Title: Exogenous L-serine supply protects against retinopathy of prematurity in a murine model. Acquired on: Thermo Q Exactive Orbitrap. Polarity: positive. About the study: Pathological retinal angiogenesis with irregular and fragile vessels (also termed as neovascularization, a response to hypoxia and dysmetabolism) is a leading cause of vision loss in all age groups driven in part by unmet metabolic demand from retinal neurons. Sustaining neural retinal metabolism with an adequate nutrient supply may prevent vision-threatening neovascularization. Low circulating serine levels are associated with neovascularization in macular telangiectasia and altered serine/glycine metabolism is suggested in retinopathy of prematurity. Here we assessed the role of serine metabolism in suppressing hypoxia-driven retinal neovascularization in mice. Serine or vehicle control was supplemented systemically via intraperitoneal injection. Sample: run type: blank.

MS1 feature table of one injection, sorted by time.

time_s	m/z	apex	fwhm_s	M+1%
196	103.9555	1.8e5	16	-
197	183.1011	2.4e5	8	10
198	73.0654	2.9e5	7	-
198	207.1235	1.1e5	194	10
200	146.9800	2.5e6	578	4
200	233.9141	8.1e5	26	-
200	235.9123	6.9e5	26	4
200	103.9554	2.1e5	11	-
200	149.1169	1.2e5	7	-
200	105.9536	8.0e4	55	-
200	343.2944	7.4e4	5	-
201	128.1069	7.1e4	18	-
202	193.1429	8.8e5	5	8
202	226.1794	5.9e5	5	11
202	128.0527	4.5e5	5	-
202	244.1900	2.8e5	5	12
202	117.0911	1.7e5	7	-
202	188.0368	1.3e5	44	-
202	393.2851	1.0e5	5	23
202	376.2580	9.5e4	5	-
202	147.0103	8.7e4	9	-
202	167.1062	8.0e4	17	-
202	119.9937	7.2e4	5	-
202	210.1694	7.2e4	4	-
205	98.0716	7.5e5	5	-
205	112.0871	3.6e5	5	-
205	110.0715	3.6e5	5	-
205	97.0764	3.0e5	5	-
205	122.0713	2.5e5	5	-
205	137.0820	2.2e5	5	-
205	140.0816	2.0e5	5	-
205	111.0919	1.7e5	13	-
205	114.0664	1.3e5	5	-
205	126.0661	1.3e5	5	-
205	113.0711	1.2e5	5	-
205	136.0867	1.1e5	5	-
205	100.0509	1.1e5	5	-
205	154.0971	1.0e5	5	-
205	128.0817	1.0e5	5	-
205	151.0975	9.6e4	5	-
205	95.0608	9.1e4	5	-
205	85.0401	8.6e4	13	-
205	152.0815	8.5e4	6	-
205	111.0555	7.4e4	5	-
205	138.0660	7.3e4	5	-
205	109.0763	6.7e4	5	-
205	99.0669	5.6e4	4	-
205	141.0769	5.6e4	9	-
205	131.0814	5.6e4	11	-
208	144.9818	5.4e6	580	4
208	266.1047	1.2e5	624	-
210	229.0497	3.0e5	124	-
210	130.0861	2.2e5	15	6
210	190.1068	2.1e5	28	8
210	146.0809	8.0e4	68	-
210	263.0370	6.2e4	53	-
212	281.0475	1.3e5	52	5
216	167.9931	3.0e6	11	7
216	156.1379	4.5e5	13	7
216	270.9410	4.5e5	12	8
217	223.9491	5.5e5	17	-
217	225.9473	2.2e5	17	4
217	396.9008	1.1e5	9	14
217	332.9633	6.4e4	9	12
221	136.0213	1.5e5	24	6
224	192.1224	8.7e5	21	7
225	114.0914	9.1e5	195	5
225	80.0500	2.4e5	15	6
225	300.2008	5.5e4	32	14
226	132.1017	1.3e5	35	6
227	181.0255	3.2e5	13	4
229	283.1743	5.5e4	33	14
231	192.1589	1.1e5	25	10
233	100.0760	4.8e5	19	5
236	239.1482	2.5e5	31	-
244	105.9536	5.5e4	15	-
246	146.1173	8.9e4	16	6
250	109.0762	1.2e5	12	6
252	103.9554	1.4e5	20	-
253	195.1222	5.0e5	27	7
254	138.0911	5.6e4	20	-
258	98.0716	8.3e5	5	-
258	101.0712	4.8e5	5	-
258	73.0766	4.0e5	5	-
258	112.0870	3.2e5	5	-
258	97.0764	2.8e5	5	-
258	140.0815	2.6e5	5	-
258	110.0714	2.5e5	5	-
258	83.0609	2.5e5	15	-
258	122.0713	2.0e5	5	-
258	137.0819	1.8e5	5	-
258	87.0558	1.7e5	5	-
258	75.0558	1.4e5	5	-
258	113.0711	1.3e5	5	-
258	114.0663	1.3e5	5	-
258	117.0659	1.2e5	5	-
258	102.0665	1.2e5	7	-
258	126.0661	1.1e5	5	-
258	128.0817	9.9e4	5	-
258	89.0714	8.3e4	5	-
258	154.0970	8.3e4	5	-
258	151.0975	8.1e4	5	-
258	115.0867	7.8e4	5	-
258	136.0867	7.5e4	5	-
258	141.0768	6.6e4	5	-
258	156.0763	6.6e4	5	-
258	153.0766	6.0e4	5	-
258	116.0819	5.8e4	7	-
258	167.0923	5.7e4	5	-
258	103.0869	5.4e4	7	-
265	225.9474	5.6e4	16	-
268	211.0972	1.6e5	25	12
269	103.9555	1.3e5	13	-
273	206.1381	1.3e5	23	-
276	98.0716	1.4e6	5	-
276	101.0712	1.1e6	5	-
276	112.0871	5.0e5	5	-
276	73.0766	4.6e5	5	-
276	102.0664	4.2e5	5	-
276	97.0764	4.2e5	5	-
276	87.0558	3.9e5	5	-
276	117.0659	3.5e5	5	-
276	140.0816	3.5e5	5	-
276	110.0715	3.2e5	5	-
276	99.0556	2.7e5	5	-
276	113.0711	2.6e5	5	-
276	75.0558	2.5e5	5	-
276	84.0561	2.4e5	5	-
276	89.0714	2.2e5	5	-
276	116.0819	2.1e5	5	-
276	114.0663	2.1e5	5	-
276	137.0819	2.1e5	5	-
276	128.0817	2.0e5	5	-
276	85.0765	2.0e5	5	-
276	103.0868	1.9e5	7	-
276	115.0867	1.8e5	5	-
276	122.0713	1.8e5	5	-
276	126.0661	1.6e5	5	-
276	86.0605	1.5e5	17	-
276	131.0814	1.5e5	5	-
276	100.0509	1.4e5	5	-
276	127.0865	1.4e5	5	-
276	88.0510	1.4e5	13	-
276	154.0971	1.3e5	5	-
276	141.0768	1.2e5	5	-
276	85.0402	1.1e5	5	-
276	155.0923	1.1e5	11	-
276	139.0975	1.0e5	5	-
276	125.0821	9.9e4	5	-
276	142.0973	9.5e4	8	-
276	130.0610	9.4e4	5	-
276	156.0764	9.3e4	5	-
276	95.0608	8.9e4	5	-
276	136.0867	8.9e4	5	-
276	89.0350	8.8e4	5	-
276	170.0920	8.0e4	5	-
276	138.0660	8.0e4	5	-
276	167.0923	7.9e4	5	-
276	152.0815	7.9e4	5	-
276	145.0968	7.6e4	7	-
276	99.0920	6.7e4	5	-
276	142.0609	6.3e4	11	-
276	99.0669	6.0e4	5	-
278	123.0552	1.2e6	17	5
278	89.0602	6.2e4	22	-
278	168.1226	6.0e4	20	-
280	151.0962	4.3e5	20	6
282	103.9555	1.2e5	7	-
294	105.9536	6.1e4	148	-
295	103.9554	1.4e5	27	-
295	237.9105	7.7e4	305	-
302	349.0736	8.5e4	125	-
303	307.0267	5.4e4	119	-
310	79.0218	1.3e5	15	-
314	69.0453	6.4e4	12	-
318	103.9554	1.3e5	9	-
329	291.0706	8.5e4	232	-
330	302.9165	9.2e5	15	4
330	306.9106	6.1e4	15	-
332	223.9491	1.5e6	13	4
332	88.0220	2.0e5	13	-
332	303.9244	1.8e5	11	6
332	106.0865	5.8e4	17	-
332	182.9223	5.8e4	13	-
334	271.9523	1.5e5	15	7
338	148.0965	2.8e5	24	6
340	192.9850	1.2e5	12	-
341	103.9554	1.4e5	9	-
341	239.9803	8.6e4	12	-
344	130.0861	3.5e5	18	6
344	98.0716	2.9e5	5	-
344	110.0715	1.6e5	5	-
344	112.0871	1.3e5	5	-
344	137.0820	8.7e4	5	-
344	126.0662	6.4e4	5	-
344	114.0664	5.9e4	5	-
352	171.1487	3.0e5	22	8
352	103.9554	1.4e5	20	-
361	98.0716	4.0e5	5	-
361	101.0712	2.8e5	5	-
361	73.0766	2.4e5	5	-
361	75.0558	1.8e5	5	-
361	87.0558	1.3e5	5	-
361	140.0816	1.0e5	5	-
361	117.0659	1.0e5	9	-
361	114.0663	7.6e4	5	-
361	89.0714	6.3e4	5	-
361	100.0509	5.5e4	5	-
363	268.1032	1.8e5	22	10
366	98.0716	2.7e5	5	-
366	112.0870	1.0e5	5	-
366	111.0555	8.0e4	43	-
366	137.0819	8.0e4	5	-
366	114.0663	5.4e4	5	-
370	121.0396	7.2e5	17	6
370	139.0499	3.8e5	16	5
370	182.1899	1.8e5	20	11
370	93.0451	6.1e4	17	-
371	103.9554	1.5e5	13	-
382	98.0716	7.1e5	5	-
382	101.0712	5.1e5	5	-
382	73.0766	4.4e5	5	-
382	75.0558	2.4e5	5	-
382	112.0870	1.9e5	5	-
382	97.0764	1.9e5	5	-
382	140.0815	1.7e5	5	-
382	110.0714	1.7e5	5	-
382	87.0557	1.6e5	5	-
382	84.0561	1.6e5	5	-
382	113.0710	1.3e5	5	-
382	114.0663	1.1e5	5	-
382	89.0714	1.1e5	5	-
382	126.0661	9.1e4	5	-
382	137.0819	9.0e4	5	-
382	128.0817	8.8e4	5	-
382	85.0401	8.5e4	11	-
382	100.0509	7.8e4	5	-
382	116.0819	7.4e4	8	-
382	115.0867	6.6e4	5	-
382	89.0350	6.6e4	5	-
382	156.0764	6.2e4	5	-
382	154.0970	6.2e4	5	-
382	103.0869	6.2e4	9	-
382	131.0813	6.1e4	7	-
382	130.0609	5.9e4	8	-
382	141.0768	5.5e4	8	-
391	103.9554	1.4e5	68	-
393	349.0736	1.1e5	188	-
394	136.0615	9.7e4	73	-
400	130.1588	4.4e6	19	9
405	98.0716	2.4e5	5	-
405	73.0766	1.7e5	5	-
405	101.0712	1.7e5	5	-
405	75.0558	9.1e4	5	-
405	87.0558	5.5e4	5	-
407	105.9536	5.4e4	13	-
411	189.1228	1.6e5	241	-
418	307.0267	6.1e4	187	7
427	105.9536	5.4e4	19	-
429	150.1121	1.5e6	16	5
430	98.0716	2.1e5	5	-
430	73.0766	1.5e5	5	-
430	114.0663	1.2e5	16	-
430	75.0559	7.8e4	5	-
433	124.0868	2.5e5	5	-
433	123.0845	6.9e4	220	-
438	122.0811	1.8e6	268	-
438	112.0507	2.8e5	455	4
438	124.0868	2.6e5	11	-
438	129.1045	1.5e5	16	-
438	166.0859	9.2e4	17	8
441	176.1130	1.7e5	16	-
441	120.0808	9.3e4	17	9
449	137.0806	7.6e4	13	-
455	103.9554	1.3e5	9	-
458	190.1068	2.1e5	269	11
458	281.0475	1.9e5	187	-
458	263.0370	9.1e4	189	-
458	190.0503	7.9e4	173	-
458	235.0601	6.0e4	143	-
462	130.0498	1.8e5	12	5
462	84.0449	5.6e4	15	-
464	105.9536	5.4e4	36	-
468	124.0869	3.1e5	46	-
468	98.0716	2.9e5	6	-
468	110.0715	1.8e5	6	-
468	112.0871	1.5e5	6	-
468	97.0764	1.4e5	6	-
468	122.0714	1.0e5	6	-
468	140.0816	8.6e4	6	-
468	137.0820	8.5e4	6	-
468	126.0662	6.9e4	6	-
468	114.0663	6.9e4	6	-
472	105.9536	5.4e4	11	-
479	103.9554	1.6e5	15	-
487	105.9536	5.8e4	9	-
488	115.0867	6.4e4	15	-
492	103.9555	1.4e5	10	-
495	124.0869	2.5e5	84	-
495	105.9536	6.0e4	16	-
506	123.0917	9.6e4	34	7
511	213.1129	1.2e5	15	12
513	132.1018	1.9e5	20	6
513	86.0969	1.4e5	23	5
513	139.1189	6.9e4	14	-
517	139.9877	1.4e5	12	-
517	207.0170	9.7e4	12	9
517	193.0014	8.3e4	12	-
517	178.9858	6.7e4	12	-
520	138.0484	6.0e4	15	-
521	152.0564	5.6e4	55	-
522	104.0708	5.3e5	383	-
522	156.0718	1.9e5	15	-
526	139.0499	1.2e6	10	5
526	121.0397	6.1e4	10	-
542	103.9554	1.5e5	52	-
550	105.9535	5.8e4	11	-
556	103.9554	1.5e5	46	-
572	168.0685	8.3e5	370	-
572	118.0863	4.3e5	12	4
572	73.0766	4.3e5	6	-
572	98.0716	4.1e5	6	-
572	101.0712	3.0e5	6	-
572	75.0558	1.5e5	6	-
572	112.0871	1.5e5	6	-
572	84.0561	1.4e5	6	-
572	97.0764	1.1e5	6	-
572	140.0816	9.3e4	6	-
572	110.0715	8.8e4	6	-
572	99.0556	7.3e4	6	-
572	89.0714	7.0e4	6	-
572	87.0557	6.6e4	6	-
572	114.0663	6.3e4	6	-
572	85.0401	6.1e4	6	-
572	116.0819	6.1e4	7	-
572	100.0509	5.7e4	7	-
575	229.0497	5.5e5	203	-
575	190.0503	6.1e4	138	-
581	105.9536	5.6e4	43	-
588	149.0230	6.6e5	8	7
588	124.0869	1.8e5	17	-
592	72.0814	2.2e5	206	4
594	182.0808	6.4e4	14	13
596	192.1079	1.7e5	14	-
609	239.0007	2.5e5	394	-
609	124.0869	1.7e5	19	-
619	124.0869	1.8e5	11	-
619	203.0520	7.9e4	15	-
632	103.9554	1.3e5	42	-
637	124.0869	1.7e5	21	-
644	103.9554	1.2e5	11	-
647	116.0707	3.2e5	11	4
647	122.0841	2.1e5	11	-
668	128.9534	8.7e4	197	-
669	124.0869	1.7e5	51	-
673	148.0601	1.5e5	16	5
673	130.0498	5.3e4	19	-
674	88.0762	1.0e5	72	-
680	134.0447	6.5e4	10	-
684	185.1645	1.7e5	19	9
690	247.1395	5.6e4	10	-
695	125.0760	1.1e5	14	-
711	162.1121	7.2e4	10	-
712	120.0476	5.4e4	212	-
716	124.0869	1.5e5	464	-
722	252.1435	8.4e4	117	13
722	90.0554	7.2e4	14	-
723	158.1536	3.3e5	14	7
726	132.0766	4.2e5	10	3
731	130.0498	2.6e5	12	4
731	147.0761	2.6e5	11	4
731	365.1046	1.9e5	11	11
731	84.0449	8.0e4	14	-
737	220.9249	5.9e4	18	-
738	142.9479	6.8e4	39	-
744	148.0601	9.6e4	36	-
744	276.9200	6.6e4	40	-
745	103.9554	1.2e5	104	-
748	254.9381	1.0e5	56	-
748	198.9429	8.9e4	84	-
751	110.0715	3.5e5	30	5
754	258.1094	1.2e5	11	7
755	316.8937	6.3e4	27	12
756	165.0876	9.8e5	29	-
756	156.0764	9.5e5	30	6
756	118.0792	3.0e5	29	-
756	200.9973	1.7e5	42	-
756	256.9270	7.0e4	27	-
762	106.0501	2.5e5	12	3
763	110.0572	1.9e5	11	-
764	76.0399	6.1e4	11	-
766	146.0921	9.6e4	23	-
766	103.9554	9.5e4	16	-
771	176.9611	4.9e5	51	-
773	103.9554	9.4e4	13	-
774	277.1023	8.0e4	11	13
775	260.9640	5.6e4	17	-
783	142.9384	8.2e4	20	-
786	103.9554	8.5e4	5	-
790	159.0761	4.9e5	10	5
